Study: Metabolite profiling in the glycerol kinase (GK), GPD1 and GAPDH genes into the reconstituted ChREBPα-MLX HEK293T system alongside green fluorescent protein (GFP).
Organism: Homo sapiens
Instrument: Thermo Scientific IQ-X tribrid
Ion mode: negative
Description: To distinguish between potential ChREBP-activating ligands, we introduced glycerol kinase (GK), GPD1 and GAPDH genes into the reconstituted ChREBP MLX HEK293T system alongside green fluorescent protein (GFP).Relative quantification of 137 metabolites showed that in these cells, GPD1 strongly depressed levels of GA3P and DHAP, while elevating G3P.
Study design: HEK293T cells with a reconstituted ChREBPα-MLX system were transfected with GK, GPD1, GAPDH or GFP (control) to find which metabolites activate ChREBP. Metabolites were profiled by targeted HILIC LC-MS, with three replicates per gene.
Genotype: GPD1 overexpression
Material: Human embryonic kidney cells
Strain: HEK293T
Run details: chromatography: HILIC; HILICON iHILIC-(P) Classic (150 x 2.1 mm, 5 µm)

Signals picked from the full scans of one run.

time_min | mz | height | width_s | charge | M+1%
8.12 | 548.067 | 2.4e4 | 7 | - | -
8.12 | 170.416 | 2.2e4 | 7 | - | -
8.12 | 720.081 | 1.8e4 | 7 | - | -
8.12 | 564.041 | 1.6e4 | 9 | - | -
8.12 | 534.071 | 1.4e4 | 7 | - | -
8.14 | 351.006 | 2.2e5 | 7 | 1 | 7
8.14 | 73.029 | 1.6e5 | 7 | - | -
8.14 | 515.033 | 1.2e5 | 6 | - | -
8.14 | 192.988 | 1.1e5 | 9 | - | -
8.14 | 212.962 | 1.0e5 | 7 | - | -
8.14 | 366.965 | 9.8e4 | 6 | - | -
8.14 | 250.973 | 9.3e4 | 7 | - | -
8.14 | 197.003 | 7.1e4 | 9 | - | -
8.14 | 365.002 | 7.0e4 | 7 | - | -
8.14 | 248.984 | 6.6e4 | 7 | - | -
8.14 | 478.090 | 6.4e4 | 9 | 1 | 20
8.14 | 380.976 | 6.1e4 | 9 | - | -
8.14 | 99.009 | 5.7e4 | 10 | - | -
8.14 | 537.015 | 5.0e4 | 6 | - | -
8.14 | 350.009 | 4.8e4 | 7 | - | -
8.14 | 552.989 | 4.2e4 | 7 | - | -
8.14 | 225.099 | 3.8e4 | 9 | - | -
8.14 | 538.979 | 3.4e4 | 6 | - | -
8.14 | 80.963 | 2.3e4 | 9 | - | -
8.14 | 523.019 | 1.8e4 | 6 | - | -
8.14 | 174.999 | 1.7e4 | 6 | - | -
8.14 | 736.055 | 1.6e4 | 7 | - | -
8.14 | 725.002 | 1.5e4 | 6 | - | -
8.16 | 468.129 | 1.7e5 | 7 | 1 | 20
8.16 | 208.962 | 9.5e4 | 9 | - | -
8.16 | 319.043 | 9.4e4 | 6 | - | -
8.16 | 253.050 | 7.6e4 | 9 | - | -
8.16 | 327.029 | 6.8e4 | 6 | - | -
8.16 | 270.931 | 4.5e4 | 9 | - | -
8.16 | 640.142 | 4.5e4 | 7 | - | -
8.16 | 256.969 | 3.1e4 | 10 | - | -
8.16 | 296.021 | 2.6e4 | 9 | - | -
8.16 | 103.040 | 2.6e4 | 9 | - | -
8.16 | 359.168 | 2.5e4 | 9 | - | -
8.16 | 274.980 | 2.4e4 | 10 | - | -
8.16 | 229.083 | 2.4e4 | 12 | - | -
8.16 | 173.540 | 2.0e4 | 7 | - | -
8.16 | 410.027 | 1.8e4 | 7 | - | -
8.16 | 116.900 | 1.4e4 | 7 | - | -
8.16 | 437.161 | 1.3e4 | 7 | - | -
8.19 | 317.028 | 2.4e5 | 7 | 1 | 9
8.19 | 174.088 | 1.6e5 | 7 | - | -
8.19 | 131.083 | 1.4e5 | 7 | - | -
8.19 | 495.042 | 8.3e4 | 6 | - | -
8.19 | 229.012 | 5.5e4 | 7 | - | -
8.19 | 133.014 | 3.3e4 | 6 | - | -
8.21 | 323.028 | 2.2e5 | 9 | 1 | 11
8.21 | 194.997 | 1.2e5 | 10 | 1 | 7
8.21 | 558.064 | 5.9e4 | 8 | - | -
8.21 | 325.014 | 5.1e4 | 9 | - | -
8.21 | 324.017 | 1.3e4 | 8 | - | -
8.24 | 171.041 | 4.7e4 | 7 | - | -
8.24 | 274.104 | 4.2e4 | 9 | - | -
8.24 | 401.015 | 3.7e4 | 9 | - | -
8.24 | 185.057 | 2.8e4 | 13 | - | -
8.24 | 182.970 | 1.6e4 | 7 | - | -
8.26 | 315.012 | 1.7e5 | 7 | - | -
8.26 | 101.027 | 7.3e4 | 9 | - | -
8.26 | 101.028 | 5.0e4 | 10 | - | -
8.26 | 203.067 | 5.0e4 | 9 | - | -
8.26 | 239.034 | 1.5e4 | 7 | - | -
8.26 | 166.996 | 1.4e4 | 7 | - | -
8.29 | 789.139 | 1.4e5 | 6 | 1 | 24
8.29 | 200.986 | 1.2e5 | 7 | - | -
8.29 | 116.960 | 9.3e4 | 12 | - | -
8.29 | 268.916 | 3.8e4 | 7 | - | -
8.29 | 166.054 | 2.5e4 | 24 | - | -
8.29 | 246.968 | 2.4e4 | 6 | - | -
8.29 | 109.041 | 2.2e4 | 10 | - | -
8.29 | 83.014 | 2.1e4 | 9 | - | -
8.29 | 96.960 | 2.1e4 | 7 | - | -
8.29 | 423.030 | 2.0e4 | 7 | - | -
8.29 | 160.949 | 1.9e4 | 12 | - | -
8.29 | 72.970 | 1.8e4 | 7 | - | -
8.29 | 84.045 | 1.7e4 | 10 | - | -
8.29 | 158.046 | 1.4e4 | 9 | - | -
8.31 | 98.025 | 1.8e5 | 10 | 1 | 6
8.31 | 111.020 | 1.8e5 | 7 | 1 | 5
8.31 | 112.986 | 1.7e5 | 13 | - | -
8.31 | 87.009 | 1.7e5 | 10 | 1 | 5
8.31 | 98.967 | 1.6e5 | 12 | - | -
8.31 | 628.055 | 1.5e5 | 7 | 1 | 20
8.31 | 644.029 | 1.5e5 | 7 | 1 | 22
8.31 | 151.518 | 1.1e5 | 7 | - | -
8.31 | 632.070 | 9.6e4 | 7 | 1 | 23
8.31 | 313.044 | 9.6e4 | 6 | - | -
8.31 | 129.039 | 9.2e4 | 16 | - | -
8.31 | 494.047 | 8.2e4 | 7 | - | -
8.31 | 73.029 | 7.3e4 | 7 | - | -
8.31 | 82.030 | 6.0e4 | 9 | - | -
8.31 | 710.047 | 5.2e4 | 7 | 1 | 26
8.31 | 265.148 | 5.2e4 | 9 | - | -
8.31 | 85.004 | 5.1e4 | 9 | - | -
8.31 | 75.009 | 4.9e4 | 7 | - | -
8.31 | 282.038 | 4.7e4 | 7 | - | -
8.31 | 248.957 | 4.6e4 | 7 | - | -
8.31 | 126.905 | 4.2e4 | 9 | - | -
8.31 | 131.035 | 4.1e4 | 16 | - | -
8.31 | 95.980 | 4.0e4 | 9 | - | -
8.31 | 85.029 | 3.6e4 | 9 | - | -
8.31 | 91.040 | 3.5e4 | 10 | - | -
8.31 | 135.045 | 3.5e4 | 13 | - | -
8.31 | 72.009 | 3.2e4 | 7 | - | -
8.31 | 86.025 | 2.9e4 | 9 | - | -
8.31 | 614.060 | 2.9e4 | 9 | - | -
8.31 | 124.040 | 2.8e4 | 15 | - | -
8.31 | 684.051 | 2.7e4 | 7 | - | -
8.31 | 71.014 | 2.6e4 | 7 | - | -
8.31 | 236.078 | 2.4e4 | 7 | - | -
8.31 | 178.051 | 2.4e4 | 10 | - | -
8.31 | 105.019 | 2.2e4 | 13 | - | -
8.31 | 110.025 | 2.2e4 | 10 | - | -
8.31 | 631.073 | 2.1e4 | 9 | - | -
8.31 | 94.030 | 2.0e4 | 7 | - | -
8.31 | 93.035 | 2.0e4 | 13 | - | -
8.31 | 402.993 | 1.9e4 | 12 | - | -
8.31 | 125.036 | 1.7e4 | 7 | - | -
8.31 | 116.900 | 1.7e4 | 15 | - | -
8.31 | 709.050 | 1.7e4 | 6 | - | -
8.31 | 119.035 | 1.7e4 | 10 | - | -
8.31 | 139.897 | 1.6e4 | 10 | - | -
8.31 | 428.026 | 1.5e4 | 7 | - | -
8.31 | 100.004 | 1.4e4 | 7 | - | -
8.34 | 393.094 | 8.6e4 | 9 | - | -
8.34 | 151.522 | 8.1e4 | 7 | - | -
8.34 | 382.042 | 7.8e4 | 9 | - | -
8.34 | 96.009 | 7.6e4 | 12 | - | -
8.34 | 380.026 | 6.8e4 | 6 | - | -
8.34 | 300.049 | 5.9e4 | 9 | - | -
8.34 | 100.040 | 5.7e4 | 13 | - | -
8.34 | 250.973 | 5.1e4 | 9 | - | -
8.34 | 839.091 | 4.9e4 | 6 | - | -
8.34 | 182.997 | 4.7e4 | 10 | - | -
8.34 | 233.078 | 4.7e4 | 10 | - | -
8.34 | 334.125 | 4.6e4 | 7 | - | -
8.34 | 855.065 | 4.2e4 | 7 | 1 | 28
8.34 | 84.009 | 4.1e4 | 7 | - | -
8.34 | 563.068 | 3.8e4 | 7 | - | -
8.34 | 201.017 | 3.8e4 | 7 | - | -
8.34 | 487.099 | 3.4e4 | 7 | - | -
8.34 | 97.041 | 2.9e4 | 7 | - | -
8.34 | 593.078 | 2.5e4 | 7 | - | -
8.34 | 591.061 | 2.4e4 | 4 | - | -
8.34 | 283.264 | 2.2e4 | 15 | - | -
8.34 | 151.768 | 2.2e4 | 7 | - | -
8.34 | 610.569 | 2.1e4 | 9 | - | -
8.34 | 148.044 | 1.9e4 | 13 | - | -
8.34 | 151.772 | 1.7e4 | 7 | - | -
8.34 | 610.065 | 1.5e4 | 7 | - | -
8.34 | 97.029 | 1.4e4 | 10 | - | -
8.34 | 155.046 | 1.3e4 | 13 | - | -
8.36 | 232.010 | 1.3e5 | 10 | - | -
8.36 | 247.984 | 1.0e5 | 10 | - | -
8.36 | 211.026 | 9.2e4 | 10 | - | -
8.36 | 604.130 | 6.0e4 | 7 | - | -
8.36 | 443.046 | 4.5e4 | 7 | - | -
8.36 | 102.970 | 4.4e4 | 7 | - | -
8.36 | 96.966 | 3.7e4 | 10 | - | -
8.36 | 297.040 | 2.7e4 | 7 | - | -
8.36 | 128.037 | 2.6e4 | 34 | - | -
8.36 | 815.165 | 2.6e4 | 6 | - | -
8.36 | 517.112 | 2.5e4 | 9 | - | -
8.36 | 654.081 | 2.3e4 | 9 | - | -
8.36 | 160.025 | 2.3e4 | 9 | - | -
8.36 | 177.040 | 1.6e4 | 13 | - | -
8.39 | 843.135 | 2.2e5 | 6 | 1 | 24
8.39 | 501.030 | 1.6e5 | 6 | - | -
8.39 | 403.053 | 4.8e4 | 7 | - | -
8.39 | 614.089 | 3.4e4 | 6 | - | -
8.39 | 459.020 | 3.3e4 | 7 | - | -
8.39 | 200.947 | 3.0e4 | 6 | - | -
8.39 | 271.984 | 2.9e4 | 6 | - | -
8.39 | 670.055 | 2.7e4 | 7 | - | -
8.39 | 327.951 | 2.5e4 | 6 | - | -
8.39 | 288.006 | 2.5e4 | 10 | - | -
8.39 | 189.040 | 1.9e4 | 9 | - | -
8.39 | 193.015 | 1.9e4 | 9 | - | -
8.39 | 130.999 | 1.6e4 | 9 | - | -
8.39 | 70.233 | 1.5e4 | 6 | - | -
8.39 | 311.977 | 1.4e4 | 9 | - | -
8.41 | 484.073 | 9.2e4 | 8 | - | -
8.41 | 210.008 | 8.5e4 | 8 | - | -
8.41 | 695.109 | 2.3e4 | 6 | - | -
8.44 | 260.089 | 4.8e4 | 13 | 1 | 10
8.44 | 191.020 | 4.6e4 | 13 | - | -
8.46 | 519.041 | 5.4e4 | 6 | - | -
8.46 | 322.044 | 3.5e4 | 9 | - | -
8.46 | 163.025 | 3.5e4 | 9 | - | -
8.46 | 298.070 | 3.4e4 | 6 | - | -
8.46 | 280.104 | 2.4e4 | 8 | - | -
8.46 | 148.991 | 2.2e4 | 6 | - | -
8.46 | 440.047 | 1.7e4 | 6 | - | -
8.46 | 445.051 | 1.4e4 | 6 | - | -
8.46 | 345.961 | 1.4e4 | 9 | - | -
8.49 | 164.986 | 1.2e5 | 8 | - | -
